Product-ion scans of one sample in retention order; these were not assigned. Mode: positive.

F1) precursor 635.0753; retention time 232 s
x=352.9244 y=23
x=356.8926 y=100
x=357.8944 y=22
x=500.1780 y=14
x=513.8982 y=14
x=603.2032 y=15
x=604.0966 y=26
x=606.1582 y=21
x=616.0018 y=35
x=617.0455 y=18

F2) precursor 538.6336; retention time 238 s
x=209.9196 y=37
x=227.9597 y=61
x=310.0218 y=8
x=327.8660 y=8
x=381.0255 y=7
x=396.1239 y=12
x=502.0445 y=32
x=520.1101 y=100
x=521.1041 y=28
x=522.1311 y=10

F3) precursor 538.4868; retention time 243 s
x=149.0220 y=14
x=168.0220 y=15
x=227.9248 y=82
x=286.9905 y=20
x=455.8965 y=14
x=462.0817 y=16
x=511.9598 y=28
x=520.1265 y=100
x=521.0905 y=44
x=522.0883 y=30

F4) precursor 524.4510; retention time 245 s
x=209.9369 y=7
x=228.0016 y=7
x=259.0673 y=7
x=478.1373 y=6
x=488.1377 y=20
x=489.1174 y=6
x=506.1714 y=100
x=506.3276 y=12
x=507.1364 y=38
x=508.0995 y=6

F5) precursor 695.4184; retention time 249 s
x=358.9520 y=100
x=359.1410 y=12
x=359.9404 y=16

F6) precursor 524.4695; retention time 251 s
x=209.9120 y=4
x=227.9798 y=7
x=259.0745 y=6
x=411.0171 y=3
x=478.0804 y=3
x=488.1183 y=17
x=489.1125 y=5
x=506.1367 y=100
x=507.1566 y=30
x=508.1530 y=5

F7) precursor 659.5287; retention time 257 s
x=340.9474 y=100
x=341.1249 y=10
x=341.9210 y=19

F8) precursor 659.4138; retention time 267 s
x=340.9394 y=100
x=341.1009 y=11
x=341.9333 y=15

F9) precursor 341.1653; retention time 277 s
x=176.9278 y=19
x=279.0531 y=44
x=285.9277 y=13
x=292.0527 y=14
x=297.0345 y=100
x=298.0135 y=39
x=316.3658 y=13
x=322.9797 y=22
x=323.9593 y=15
x=324.9909 y=23

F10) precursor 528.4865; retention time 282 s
x=456.1081 y=6
x=457.1068 y=2
x=474.1222 y=9
x=475.1311 y=5
x=492.1790 y=38
x=493.1513 y=14
x=510.1541 y=100
x=510.3378 y=11
x=511.1174 y=33
x=512.1396 y=3

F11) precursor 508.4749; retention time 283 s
x=215.0540 y=12
x=347.0787 y=12
x=414.0361 y=13
x=418.0579 y=7
x=472.1019 y=21
x=474.1212 y=11
x=490.1044 y=100
x=490.3036 y=22
x=491.1159 y=21
x=492.1496 y=43

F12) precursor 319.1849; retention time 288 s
x=105.0688 y=6
x=154.9017 y=12
x=191.0916 y=5
x=194.9226 y=7
x=254.9609 y=4
x=257.0317 y=7
x=267.9906 y=5
x=282.9572 y=11
x=300.9731 y=100
x=301.9422 y=10

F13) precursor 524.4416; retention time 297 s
x=227.9471 y=7
x=271.9994 y=5
x=428.0835 y=5
x=446.0713 y=5
x=470.1011 y=10
x=488.1154 y=48
x=489.1393 y=15
x=506.1387 y=100
x=507.1231 y=35
x=508.1321 y=6

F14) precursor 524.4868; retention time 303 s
x=284.9997 y=3
x=361.0185 y=4
x=470.1426 y=12
x=471.1422 y=4
x=488.1286 y=45
x=489.1238 y=11
x=490.1438 y=3
x=506.1302 y=100
x=507.1502 y=27
x=508.1438 y=8

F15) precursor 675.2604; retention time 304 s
x=338.8777 y=3
x=340.9513 y=96
x=341.9565 y=19
x=356.9449 y=100
x=357.9345 y=20
x=358.9184 y=4
x=556.4905 y=2
x=628.2523 y=3
x=630.0853 y=2
x=656.2780 y=3

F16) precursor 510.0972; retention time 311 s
x=472.1544 y=4
x=474.1056 y=18
x=475.1102 y=9
x=490.1677 y=5
x=491.1646 y=2
x=492.1085 y=100
x=493.0803 y=31

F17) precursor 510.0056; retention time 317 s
x=360.0328 y=6
x=472.1003 y=4
x=474.1234 y=15
x=475.1670 y=4
x=490.1124 y=19
x=491.1349 y=4
x=492.1060 y=100
x=493.1246 y=26

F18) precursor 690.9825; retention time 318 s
x=340.9298 y=100
x=341.9409 y=19
x=370.9717 y=60
x=371.9865 y=13
x=372.9550 y=91
x=374.0382 y=13
x=418.8417 y=17
x=620.1530 y=21
x=671.1227 y=14
x=672.1185 y=13

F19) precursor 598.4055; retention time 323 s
x=295.9244 y=19
x=326.9122 y=25
x=423.9439 y=29
x=441.9084 y=40
x=464.9496 y=89
x=465.9302 y=20
x=482.9223 y=100
x=483.9446 y=20
x=579.9756 y=42
x=581.0261 y=17

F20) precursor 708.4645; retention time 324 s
x=340.9338 y=20
x=586.1313 y=40
x=595.1159 y=58
x=612.0983 y=29
x=647.2343 y=18
x=664.1743 y=18
x=672.1671 y=29
x=689.2281 y=19
x=690.2083 y=100
x=691.2262 y=95

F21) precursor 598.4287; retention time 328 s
x=326.8860 y=26
x=423.8727 y=35
x=441.8588 y=35
x=464.9074 y=71
x=465.9203 y=36
x=482.9055 y=100
x=483.8946 y=30
x=579.8417 y=33
x=580.0923 y=36
x=581.0433 y=20

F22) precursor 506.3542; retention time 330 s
x=271.9238 y=9
x=315.0341 y=8
x=361.0471 y=9
x=379.9805 y=9
x=446.0627 y=9
x=470.1451 y=14
x=472.1339 y=15
x=488.1372 y=100
x=489.1054 y=34
x=490.0865 y=21

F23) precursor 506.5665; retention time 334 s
x=271.9918 y=8
x=348.0334 y=7
x=361.0437 y=7
x=428.0919 y=8
x=470.0891 y=14
x=471.1600 y=8
x=472.0928 y=7
x=488.0960 y=100
x=489.1362 y=31
x=490.1464 y=19

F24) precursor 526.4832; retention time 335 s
x=162.0214 y=3
x=329.0320 y=2
x=472.0896 y=35
x=473.0857 y=12
x=490.1141 y=100
x=490.4400 y=3
x=491.0825 y=30
x=492.0931 y=2
x=508.1086 y=62
x=509.0868 y=19

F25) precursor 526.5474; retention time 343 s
x=472.0299 y=36
x=473.0780 y=10
x=490.0926 y=100
x=491.0887 y=44
x=492.0955 y=8
x=495.1647 y=4
x=507.1085 y=8
x=508.1043 y=63
x=509.1125 y=24
x=510.1173 y=8

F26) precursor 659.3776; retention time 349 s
x=338.8850 y=23
x=339.9483 y=32
x=340.9505 y=100
x=341.9284 y=28
x=342.9957 y=7
x=464.9833 y=4
x=629.0320 y=3
x=640.2804 y=5
x=641.1333 y=6
x=643.2218 y=3

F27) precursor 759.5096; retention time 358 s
x=406.9368 y=13
x=464.9981 y=27
x=466.0977 y=10
x=570.1105 y=18
x=722.2515 y=100
x=723.2493 y=70
x=724.2273 y=24
x=725.2239 y=16
x=740.2162 y=46
x=741.2252 y=37

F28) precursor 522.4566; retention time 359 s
x=255.9644 y=3
x=486.1444 y=100
x=487.1073 y=31
x=488.0515 y=4
x=504.1105 y=60
x=505.0959 y=17

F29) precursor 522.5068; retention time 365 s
x=255.9630 y=3
x=486.0936 y=100
x=487.1005 y=35
x=488.0943 y=5
x=504.1213 y=65
x=505.1097 y=26
x=506.0951 y=3

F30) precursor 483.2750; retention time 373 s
x=230.9689 y=17
x=231.9411 y=3
x=248.9332 y=7
x=272.9375 y=15
x=290.9433 y=4
x=316.9085 y=7
x=447.0008 y=10
x=448.0142 y=3
x=465.0144 y=100
x=465.9639 y=27

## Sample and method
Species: Fungi
Mass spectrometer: amaZon X
Study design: Crude extracts of many fungal strains isolated from plant root endosphere were profiled by UPLC-ESI-MS/MS for chemotaxonomy. Each run is a different strain in pure culture.
Preparation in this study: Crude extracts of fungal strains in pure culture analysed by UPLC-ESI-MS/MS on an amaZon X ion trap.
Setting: root endosphere isolate
Material: crude extract of pure fungal culture
Method: UPLC-ESI-MS/MS, amaZon X
Dataset: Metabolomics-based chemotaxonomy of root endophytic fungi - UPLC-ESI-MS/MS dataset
